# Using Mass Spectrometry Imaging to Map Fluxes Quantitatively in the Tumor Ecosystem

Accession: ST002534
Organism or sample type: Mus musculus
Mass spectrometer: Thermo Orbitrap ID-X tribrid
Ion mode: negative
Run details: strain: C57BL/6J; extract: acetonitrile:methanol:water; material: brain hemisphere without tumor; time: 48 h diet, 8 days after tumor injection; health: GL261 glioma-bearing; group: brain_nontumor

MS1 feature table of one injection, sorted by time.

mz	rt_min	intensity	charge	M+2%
132.868	5.52	1.2e4	-	-
470.063	5.52	5.8e3	1	-
214.833	5.52	5.6e3	-	-
116.934	5.52	5.4e3	-	-
294.029	5.52	5.3e3	-	-
196.867	5.52	3.1e3	-	-
175.036	5.52	2.8e3	-	-
365.037	5.52	2.4e3	-	-
203.834	5.52	2.0e3	-	-
376.048	5.52	1.8e3	-	-
87.008	5.55	2.8e4	-	-
91.021	5.55	2.2e4	-	-
178.032	5.55	1.7e4	1	-
350.049	5.55	1.3e4	-	-
115.002	5.55	1.3e4	-	-
354.067	5.55	1.3e4	1	-
358.046	5.55	1.2e4	-	-
99.009	5.55	1.2e4	-	-
130.931	5.55	9.7e3	-	-
212.835	5.55	5.9e3	-	-
88.012	5.55	5.2e3	-	-
393.013	5.55	4.8e3	-	-
123.901	5.55	4.4e3	-	-
183.049	5.55	4.2e3	-	-
483.125	5.55	4.2e3	-	-
470.058	5.55	3.8e3	1	-
170.997	5.55	3.4e3	-	-
221.801	5.55	3.0e3	-	-
362.053	5.55	3.0e3	-	-
386.066	5.55	2.6e3	-	-
105.935	5.55	2.1e3	-	-
490.151	5.55	1.8e3	-	-
125.900	5.58	1.3e4	-	-
102.056	5.58	1.2e4	-	-
173.496	5.58	1.0e4	-	-
365.063	5.58	9.0e3	-	-
111.009	5.58	8.7e3	-	-
119.017	5.58	7.1e3	-	-
78.967	5.58	5.3e3	-	-
134.866	5.58	5.3e3	-	-
194.869	5.58	5.2e3	-	-
356.074	5.58	4.5e3	-	-
389.013	5.58	4.1e3	-	-
136.863	5.58	4.0e3	-	-
165.034	5.58	4.0e3	-	-
74.991	5.58	3.3e3	-	-
102.020	5.58	3.0e3	-	-
216.830	5.58	2.3e3	-	-
113.035	5.58	2.2e3	-	-
123.946	5.58	2.0e3	-	-
105.936	5.61	1.7e4	-	-
253.002	5.61	1.7e4	1	-
90.019	5.61	1.4e4	-	-
197.007	5.61	1.2e4	-	-
85.030	5.61	1.0e4	-	-
234.992	5.61	9.4e3	-	-
77.970	5.61	9.4e3	-	-
175.017	5.61	9.3e3	-	-
174.957	5.61	9.2e3	-	-
107.934	5.61	9.0e3	-	-
71.014	5.61	7.5e3	-	-
134.865	5.61	7.0e3	-	-
88.040	5.61	6.3e3	-	-
135.030	5.61	6.2e3	-	-
379.059	5.61	5.5e3	-	-
127.897	5.61	5.2e3	-	-
121.041	5.61	5.0e3	-	-
113.024	5.61	4.9e3	-	-
96.985	5.61	3.4e3	-	-
437.021	5.61	2.8e3	-	-
91.040	5.61	2.7e3	-	-
201.021	5.61	2.4e3	-	-
162.982	5.61	2.4e3	-	-
375.003	5.61	2.4e3	-	-
118.014	5.61	2.3e3	-	-
377.052	5.61	2.3e3	-	-
386.112	5.61	2.2e3	-	-
389.010	5.61	2.2e3	-	-
182.075	5.61	1.7e3	-	-
357.077	5.64	2.9e4	1	-
358.047	5.64	1.4e4	-	-
372.032	5.64	1.3e4	-	-
351.046	5.64	7.9e3	-	-
278.999	5.64	6.3e3	-	-
87.004	5.64	3.7e3	-	-
434.953	5.64	3.3e3	-	-
257.007	5.64	2.7e3	-	-
571.052	5.64	2.5e3	-	-
127.004	5.64	2.4e3	-	-
391.083	5.64	2.1e3	-	-
156.946	5.67	7.7e3	-	-
92.022	5.67	6.1e3	-	-
76.969	5.67	4.5e3	-	-
85.029	5.70	8.4e3	-	-
98.025	5.70	3.9e3	-	-
99.926	5.70	3.3e3	-	-
127.897	5.70	2.9e3	-	-
173.093	5.70	2.7e3	-	-
91.040	5.70	2.5e3	-	-
395.021	5.70	2.2e3	-	-
